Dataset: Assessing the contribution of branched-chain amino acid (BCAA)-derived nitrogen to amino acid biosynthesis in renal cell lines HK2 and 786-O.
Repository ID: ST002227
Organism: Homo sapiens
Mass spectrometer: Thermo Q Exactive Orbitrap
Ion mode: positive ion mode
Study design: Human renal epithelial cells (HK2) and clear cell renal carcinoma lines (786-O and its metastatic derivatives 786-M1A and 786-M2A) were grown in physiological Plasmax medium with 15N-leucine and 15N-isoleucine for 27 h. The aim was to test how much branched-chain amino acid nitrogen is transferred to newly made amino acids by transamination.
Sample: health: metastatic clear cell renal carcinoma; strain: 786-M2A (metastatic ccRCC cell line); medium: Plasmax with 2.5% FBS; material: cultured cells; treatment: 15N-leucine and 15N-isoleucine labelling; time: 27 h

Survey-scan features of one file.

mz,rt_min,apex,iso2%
238.164,7.60,9.5e4,-
129.076,7.60,9.0e4,-
127.111,7.60,8.7e4,-
172.133,7.62,1.4e5,-
584.472,7.62,1.1e5,-
144.102,7.64,7.1e5,-
430.070,7.64,2.0e5,-
147.022,7.64,1.2e5,-
99.055,7.66,2.5e5,-
190.049,7.66,1.6e5,-
342.201,7.68,3.9e5,-
320.242,7.68,2.1e5,-
127.086,7.68,1.8e5,-
302.147,7.68,1.7e5,-
116.107,7.68,1.2e5,-
390.284,7.68,1.2e5,-
162.129,7.68,1.2e5,-
309.041,7.68,1.0e5,-
172.169,7.68,9.5e4,-
131.106,7.68,8.9e4,-
332.185,7.71,4.1e5,-
332.005,7.71,3.2e5,-
432.067,7.71,2.3e5,-
170.096,7.71,1.1e5,-
174.112,7.71,1.1e5,-
276.066,7.73,4.7e5,-
145.097,7.73,1.9e5,-
139.050,7.73,1.3e5,-
148.034,7.73,9.3e4,-
117.067,7.75,8.5e5,-
246.094,7.75,3.0e5,-
105.074,7.77,5.9e5,-
220.070,7.77,1.7e5,-
247.078,7.79,7.9e5,-
98.984,7.79,6.5e5,-
212.084,7.79,1.8e5,-
104.067,7.79,1.1e5,-
483.407,7.79,9.7e4,-
292.035,7.79,9.3e4,-
88.075,7.81,6.6e5,-
452.393,7.81,1.8e5,-
139.086,7.81,9.2e4,-
122.081,7.83,1.1e6,-
256.165,7.83,2.1e5,-
260.221,7.83,1.7e5,-
212.105,7.83,1.5e5,-
300.201,7.83,1.3e5,-
155.118,7.83,1.3e5,-
128.143,7.83,1.0e5,-
204.123,7.83,9.9e4,-
166.053,7.85,1.1e6,6
118.086,7.85,3.6e5,-
142.122,7.85,2.4e5,-
400.243,7.85,2.0e5,-
188.035,7.85,1.9e5,-
392.287,7.85,1.3e5,-
614.482,7.88,1.1e5,-
80.049,7.90,8.8e4,-
306.254,7.92,1.0e5,-
343.233,7.94,1.6e5,-
202.180,7.94,1.6e5,-
278.092,7.96,1.2e5,-
199.082,7.96,1.0e5,-
221.138,7.96,1.0e5,-
220.182,7.98,1.8e5,-
247.166,7.98,1.4e5,-
277.088,8.02,1.1e6,-
130.086,8.02,2.8e5,-
210.170,8.02,1.0e5,-
348.028,8.02,8.8e4,-
98.984,8.04,7.2e5,-
140.010,8.04,3.9e5,-
269.039,8.04,2.6e5,-
348.989,8.04,1.2e5,-
272.133,8.04,9.1e4,-
225.134,8.04,9.1e4,-
88.075,8.07,6.4e5,-
149.023,8.07,5.9e5,-
148.096,8.07,2.6e5,-
280.164,8.07,2.5e5,-
122.081,8.09,1.1e6,-
275.257,8.09,1.2e5,-
129.127,8.09,1.0e5,-
200.201,8.09,9.8e4,-
252.003,8.09,9.4e4,-
241.154,8.11,9.9e5,-
276.195,8.11,6.1e5,-
332.998,8.11,3.2e5,-
197.089,8.11,2.4e5,-
364.341,8.11,1.3e5,-
237.195,8.11,1.2e5,-
283.164,8.11,1.2e5,-
237.169,8.11,9.2e4,-
132.065,8.11,8.9e4,-
225.123,8.11,8.9e4,-
527.433,8.11,8.8e4,-
136.061,8.13,3.5e5,-
291.021,8.13,1.5e5,-
220.169,8.13,1.1e5,-
151.111,8.13,9.2e4,-
